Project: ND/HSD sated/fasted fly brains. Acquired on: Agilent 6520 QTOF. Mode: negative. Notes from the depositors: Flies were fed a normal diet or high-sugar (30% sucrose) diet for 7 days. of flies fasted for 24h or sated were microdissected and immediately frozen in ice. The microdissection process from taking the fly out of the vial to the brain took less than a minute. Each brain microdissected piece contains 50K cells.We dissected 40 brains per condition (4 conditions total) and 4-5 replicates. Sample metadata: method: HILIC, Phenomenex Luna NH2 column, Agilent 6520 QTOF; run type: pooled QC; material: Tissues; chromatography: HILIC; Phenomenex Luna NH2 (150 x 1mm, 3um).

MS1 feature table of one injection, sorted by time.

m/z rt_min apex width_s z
322.005 7.82 7.3e2 6 -
176.982 7.84 1.7e3 83 -
310.897 7.84 7.7e2 14 -
1002.923 7.85 1.7e3 175 -
261.056 7.85 1.1e3 53 -
234.924 7.85 7.3e2 11 -
327.060 7.85 7.2e2 9 -
247.046 7.87 2.4e3 25 -
383.063 7.89 2.2e3 11 1
153.039 7.89 1.1e3 6 -
285.045 7.89 1.1e3 61 -
188.939 7.90 1.1e3 39 -
421.165 7.92 1.2e3 12 1
551.207 7.92 8.4e2 11 -
551.214 7.94 1.1e3 15 -
327.065 7.94 8.2e2 8 -
233.925 7.97 9.2e2 20 -
129.089 7.99 7.6e2 3 -
185.026 8.00 1.3e3 13 -
138.941 8.00 1.1e3 27 -
383.057 8.00 1.1e3 6 -
288.909 8.00 9.0e2 40 -
258.920 8.02 1.1e3 59 -
249.029 8.04 1.3e3 7 -
315.251 8.07 7.6e2 19 -
180.033 8.07 7.4e2 12 -
152.936 8.10 7.2e2 21 -
134.972 8.12 1.3e3 96 -
176.044 8.15 2.0e3 128 -
206.011 8.15 1.7e3 16 -
234.920 8.15 8.6e2 19 -
154.058 8.15 7.7e2 16 -
206.008 8.17 1.8e3 56 -
239.124 8.17 1.7e3 14 -
124.991 8.17 1.2e3 12 -
325.021 8.17 6.9e2 17 -
253.112 8.19 9.6e2 14 -
261.061 8.19 6.8e2 16 -
208.070 8.20 1.6e3 76 -
128.033 8.20 7.7e2 53 -
221.081 8.22 2.1e3 10 -
138.939 8.25 9.9e2 9 -
170.043 8.25 9.8e2 17 -
204.914 8.25 6.9e2 30 -
88.041 8.27 1.4e3 10 -
283.990 8.30 8.3e2 14 -
234.924 8.34 9.4e2 15 -
170.043 8.35 1.0e3 9 -
214.912 8.35 6.8e2 19 -
363.092 8.37 1.0e3 10 -
254.956 8.37 7.7e2 10 -
337.215 8.39 1.4e3 9 -
283.985 8.40 7.3e2 11 -
281.247 8.42 8.0e2 16 -
199.069 8.42 7.1e2 11 -
268.073 8.44 6.8e2 48 -
135.032 8.47 1.3e3 16 -
176.929 8.49 1.2e3 78 -
292.890 8.49 1.2e3 54 -
177.039 8.49 9.2e2 57 -
342.109 8.49 8.6e2 12 -
120.036 8.49 7.4e2 18 -
235.179 8.50 7.5e2 15 -
135.970 8.54 7.2e2 83 -
352.857 8.54 6.9e2 27 -
150.934 8.55 8.6e2 20 -
98.952 8.59 1.5e3 50 -
192.902 8.59 1.3e3 35 -
173.957 8.60 2.4e3 95 -
110.976 8.60 2.2e3 12 -
967.999 8.60 1.5e3 51 -
284.266 8.60 8.1e2 12 -
133.992 8.60 7.1e2 13 -
135.030 8.62 1.1e3 21 -
254.906 8.62 1.1e3 57 -
253.021 8.62 8.2e2 20 -
379.079 8.62 7.5e2 14 -
156.950 8.64 1.7e3 55 -
122.967 8.64 1.2e3 74 -
208.934 8.65 2.2e3 86 -
132.936 8.65 1.4e3 94 -
204.913 8.65 1.0e3 40 -
247.044 8.67 2.4e3 42 -
174.954 8.67 1.9e3 98 -
233.045 8.67 1.5e3 93 -
336.897 8.67 1.1e3 30 -
289.058 8.67 7.8e2 8 -
155.946 8.69 1.4e3 102 -
193.053 8.69 1.4e3 115 -
171.008 8.69 1.3e3 14 -
270.881 8.69 1.3e3 90 -
233.923 8.69 1.0e3 76 -
186.972 8.69 1.0e3 40 -
539.137 8.69 7.6e2 28 -
286.911 8.70 2.0e3 80 -
292.887 8.70 1.9e3 5 -
210.921 8.70 1.9e3 36 -
188.938 8.70 1.5e3 18 -
242.077 8.70 1.4e3 6 -
171.103 8.70 9.9e2 13 -
234.921 8.70 9.5e2 20 -
288.908 8.72 1.1e3 46 -
138.941 8.74 1.1e3 54 -
135.974 8.74 8.2e2 12 -
599.318 8.75 1.9e3 16 1
254.902 8.75 9.2e2 20 -
210.924 8.77 1.9e3 11 -
285.099 8.77 1.8e3 80 -
585.340 8.82 1.0e3 13 -
336.901 8.82 1.0e3 14 -
316.116 8.84 2.4e3 38 -
171.006 8.84 1.4e3 26 -
233.046 8.85 1.3e3 9 -
842.590 8.87 7.0e2 15 -
983.997 8.89 1.7e3 11 -
691.977 8.89 1.4e3 7 -
318.097 8.89 1.1e3 34 -
199.169 8.89 1.1e3 48 -
261.060 8.89 7.9e2 9 -
1031.981 8.89 6.8e2 16 -
729.563 8.89 6.8e2 15 -
313.931 8.90 1.1e3 19 -
256.237 8.90 7.6e2 9 -
352.080 8.90 7.4e2 16 -
192.901 8.94 1.1e3 30 -
242.079 8.95 1.5e3 26 -
208.070 8.97 1.3e3 97 -
617.271 8.97 8.0e2 16 -
800.577 8.97 7.9e2 9 -
836.543 9.00 1.5e3 11 1
177.041 9.00 7.5e2 10 -
210.915 9.02 1.2e3 11 -
254.957 9.02 1.0e3 23 -
256.234 9.02 8.9e2 39 -
838.557 9.02 7.9e2 5 1
114.926 9.02 7.4e2 56 -
61.989 9.04 1.7e3 20 -
156.948 9.07 1.2e3 12 -
834.530 9.07 9.1e2 14 1
770.534 9.09 1.8e3 11 1
848.500 9.12 7.9e2 14 -
571.287 9.14 1.4e3 19 -
208.934 9.14 1.0e3 11 -
210.920 9.14 9.5e2 15 -
155.946 9.14 9.3e2 11 -
120.039 9.14 9.3e2 11 -
114.054 9.14 7.6e2 25 -
177.038 9.14 6.8e2 8 -
249.029 9.15 1.0e3 6 -
238.024 9.15 9.4e2 33 -
699.496 9.19 2.0e3 11 1
846.483 9.19 1.3e3 14 -
566.244 9.19 8.8e2 16 -
830.496 9.20 7.4e2 11 -
983.997 9.22 9.5e2 47 -
775.537 9.22 7.8e2 6 -
570.274 9.24 2.2e3 16 -
844.479 9.24 1.2e3 17 1
281.248 9.24 1.2e3 18 -
700.503 9.24 7.1e2 13 -
958.970 9.24 6.8e2 29 -
697.480 9.25 1.7e3 13 1
774.528 9.29 1.4e3 14 -
262.067 9.30 1.4e3 33 -
821.456 9.32 1.4e3 14 -
280.024 9.32 9.2e2 18 -
383.121 9.32 8.8e2 21 -
174.023 9.32 7.6e2 12 -
764.532 9.32 7.5e2 14 -
241.216 9.32 6.9e2 11 -
772.515 9.34 2.1e3 15 1
279.230 9.34 8.6e2 21 -
120.035 9.34 8.3e2 6 -
149.986 9.35 1.6e3 25 -
163.038 9.35 1.5e3 22 -
235.180 9.35 1.4e3 30 -
770.500 9.37 1.6e3 15 1
218.022 9.37 1.4e3 34 -
695.463 9.39 1.9e3 12 1
819.442 9.39 1.8e3 16 -
840.444 9.39 1.3e3 21 -
774.536 9.39 7.5e2 11 -
842.461 9.40 1.2e3 19 -
232.920 9.40 9.4e2 5 -
693.448 9.42 2.4e3 13 1
283.263 9.44 2.0e3 73 -
171.101 9.44 6.8e2 12 -
768.483 9.45 7.7e2 16 1
691.434 9.47 1.3e3 11 -
838.432 9.47 1.3e3 15 1
796.447 9.47 1.0e3 11 -
794.448 9.50 8.4e2 15 -
794.435 9.52 8.0e2 9 -
261.056 9.55 9.0e2 26 -
562.216 9.55 8.3e2 18 -
733.485 9.57 2.2e3 15 -
776.448 9.57 1.8e3 13 1
241.084 9.57 1.0e3 10 -
339.033 9.57 7.7e2 23 -
795.933 9.57 7.1e2 6 -
824.475 9.59 8.6e2 16 -
292.893 9.60 1.0e3 8 -
354.032 9.60 7.2e2 20 -
254.957 9.62 1.1e3 28 -
61.988 9.62 9.0e2 24 -
227.199 9.64 1.9e3 11 -
155.947 9.64 1.2e3 25 -
177.037 9.64 8.6e2 35 -
274.053 9.64 6.8e2 28 -
286.911 9.67 2.4e3 34 -
728.447 9.67 1.5e3 13 1
234.921 9.70 1.1e3 12 -
288.908 9.70 1.0e3 29 -
483.115 9.72 2.4e3 29 1
325.019 9.72 9.4e2 29 -
114.925 9.72 7.6e2 26 -
132.935 9.74 1.1e3 36 -
270.881 9.75 1.0e3 33 -
254.905 9.79 1.1e3 26 -
742.537 9.79 9.2e2 71 -
150.937 9.79 6.8e2 21 -
336.898 9.80 1.0e3 30 -
541.136 9.80 6.9e2 16 -
152.935 9.82 7.8e2 18 -
208.934 9.84 1.8e3 31 -
539.137 9.84 1.7e3 26 -
174.954 9.84 1.7e3 99 -
285.100 9.84 1.6e3 24 -
243.181 9.84 1.1e3 6 -
234.924 9.84 8.8e2 8 -
261.060 9.84 7.6e2 16 -
256.234 9.84 7.2e2 20 -
188.939 9.85 1.4e3 25 -
204.913 9.85 1.0e3 20 -
310.899 9.85 7.3e2 11 -
210.922 9.87 1.7e3 34 -
233.923 9.87 1.3e3 26 -
138.942 9.87 1.1e3 31 -
193.054 9.87 1.1e3 24 -
405.104 9.87 7.8e2 26 -
233.045 9.89 1.2e3 29 -
292.891 9.89 1.2e3 27 -
176.928 9.89 1.1e3 32 -
728.556 9.89 8.5e2 41 1
134.971 9.90 1.5e3 18 -
254.961 9.90 1.3e3 7 -
258.920 9.90 9.4e2 25 -
135.970 9.90 7.6e2 18 -
182.010 9.94 1.1e3 20 -
628.176 10.00 1.5e3 19 1
241.976 10.04 1.8e3 24 -
414.055 10.04 8.5e2 20 -
376.963 10.05 1.2e3 21 -
890.973 10.05 6.8e2 8 -
375.948 10.07 2.0e3 22 -
206.009 10.07 9.1e2 31 -
521.033 10.07 9.0e2 13 -
392.942 10.07 8.7e2 19 -
433.976 10.07 7.4e2 15 -
433.972 10.09 8.7e2 13 -
335.930 10.09 8.2e2 26 -
145.989 10.09 7.3e2 17 -
543.016 10.09 7.2e2 12 -
417.999 10.10 1.9e3 14 -
297.972 10.10 9.5e2 16 -
193.051 10.12 9.1e2 7 -
181.965 10.14 1.8e3 24 -
79.957 10.14 8.1e2 16 -
310.994 10.15 1.0e3 16 -
376.967 10.17 1.1e3 10 -
319.953 10.17 1.0e3 20 -
152.936 10.17 7.0e2 23 -
129.091 10.20 6.7e2 36 -
292.886 10.22 7.9e2 10 -
176.044 10.23 1.5e3 44 -
890.965 10.28 1.6e3 20 1
182.015 10.28 7.2e2 10 -
889.957 10.30 7.2e2 18 2
233.047 10.32 1.2e3 24 -
891.470 10.33 1.3e3 24 2
254.958 10.33 1.0e3 34 -
265.047 10.33 9.5e2 10 -
233.043 10.35 1.0e3 26 -
889.965 10.35 6.7e2 12 2
134.973 10.37 8.0e2 11 -
781.483 10.37 7.1e2 33 -
288.906 10.37 6.8e2 20 -
285.099 10.38 1.3e3 31 -
876.444 10.38 9.8e2 20 -
200.053 10.38 7.4e2 9 -
258.919 10.38 7.0e2 10 -
184.058 10.40 7.4e2 23 -
876.952 10.42 1.9e3 23 2
140.032 10.42 1.2e3 26 -
174.086 10.42 1.1e3 20 -
131.082 10.43 1.6e3 21 -
875.945 10.45 9.3e2 24 -
222.131 10.45 7.6e2 7 -
74.025 10.47 1.2e3 14 -
208.068 10.50 7.9e2 42 -
283.263 10.53 1.6e3 55 -
288.983 10.53 1.0e3 10 -
728.559 10.53 8.7e2 29 -
286.101 10.55 1.6e3 19 -
168.047 10.55 1.4e3 26 -
356.979 10.55 7.3e2 6 -
343.094 10.57 7.4e2 13 -
351.067 10.58 1.1e3 7 -
285.098 10.60 9.2e2 13 -
279.004 10.60 8.6e2 28 -
481.164 10.60 7.4e2 15 -
329.087 10.62 2.0e3 20 -
335.094 10.62 2.0e3 16 -
319.026 10.62 1.8e3 18 -
371.074 10.62 6.8e2 11 -
263.033 10.63 2.3e3 22 -
273.007 10.63 1.6e3 31 -
343.090 10.63 6.7e2 14 -
357.130 10.65 1.1e3 11 -
225.000 10.67 9.1e2 20 -
373.051 10.67 8.2e2 17 -
691.976 10.68 1.5e3 4 -
1002.922 10.68 1.1e3 55 -
1030.012 10.68 9.9e2 23 -
341.008 10.68 9.5e2 19 -
983.995 10.68 7.6e2 22 -
794.009 10.68 7.2e2 9 -
109.041 10.70 9.3e2 20 -
205.017 10.72 8.9e2 15 -
285.038 10.72 7.4e2 16 -
288.980 10.75 1.0e3 21 -
235.180 10.75 8.3e2 12 -
270.881 10.75 6.8e2 9 -
258.922 10.77 8.7e2 48 -
208.934 10.78 1.1e3 38 -
205.014 10.78 6.9e2 6 -
249.040 10.80 1.1e3 6 -
325.017 10.82 9.2e2 48 -
285.096 10.82 8.5e2 6 -
285.045 10.82 7.5e2 17 -
992.513 10.82 7.0e2 16 2
210.919 10.85 1.1e3 40 -
249.035 10.87 1.2e3 17 -
155.946 10.87 1.1e3 70 -
341.010 10.88 8.0e2 9 -
233.922 10.90 8.3e2 23 -
978.496 10.90 7.8e2 11 2
234.923 10.93 8.8e2 26 -
286.910 10.95 1.5e3 32 -
172.061 10.98 1.5e3 25 -
285.100 10.98 1.0e3 15 -
233.044 10.98 9.6e2 11 -
665.215 11.00 1.5e3 43 -
292.893 11.00 8.7e2 31 -
249.031 11.02 1.1e3 14 -
192.901 11.03 7.9e2 27 -
254.901 11.03 7.7e2 14 -
138.941 11.05 1.3e3 30 -
272.087 11.05 8.3e2 13 -
272.083 11.07 8.3e2 18 -
193.052 11.07 7.0e2 8 -
1000.923 11.08 1.1e3 37 -
135.970 11.08 6.9e2 21 -
98.952 11.10 1.5e3 34 -
166.013 11.10 6.9e2 14 -
126.016 11.12 1.1e3 20 -
156.952 11.13 2.2e3 22 -
235.183 11.15 7.1e2 6 -
271.973 11.15 6.8e2 7 -
138.943 11.17 1.6e3 17 -
158.949 11.17 7.6e2 13 -
254.904 11.17 7.0e2 12 -
156.955 11.18 1.8e3 11 -
176.928 11.18 1.4e3 29 -
273.005 11.18 1.0e3 17 -
337.945 11.18 7.5e2 8 -
231.981 11.18 7.1e2 14 -
244.904 11.18 7.1e2 7 -
204.913 11.20 1.6e3 24 -
134.973 11.20 1.6e3 19 -
310.880 11.20 1.2e3 7 -
180.941 11.20 1.1e3 5 -
249.039 11.20 9.3e2 15 -
104.035 11.20 8.0e2 25 -
378.972 11.20 7.3e2 7 -
162.962 11.20 7.0e2 12 -
94.981 11.22 1.5e3 23 -
164.970 11.22 1.5e3 13 -
350.866 11.22 1.2e3 12 -
230.926 11.22 1.2e3 8 -
124.963 11.22 9.6e2 10 -
174.955 11.22 8.7e2 8 -
400.866 11.23 2.0e3 12 -
230.923 11.23 1.5e3 14 -
330.976 11.23 7.8e2 20 -
276.942 11.25 1.6e3 21 -
177.985 11.25 1.0e3 19 -
456.836 11.25 1.0e3 11 -
344.865 11.25 8.1e2 6 -
612.792 11.25 8.0e2 11 -
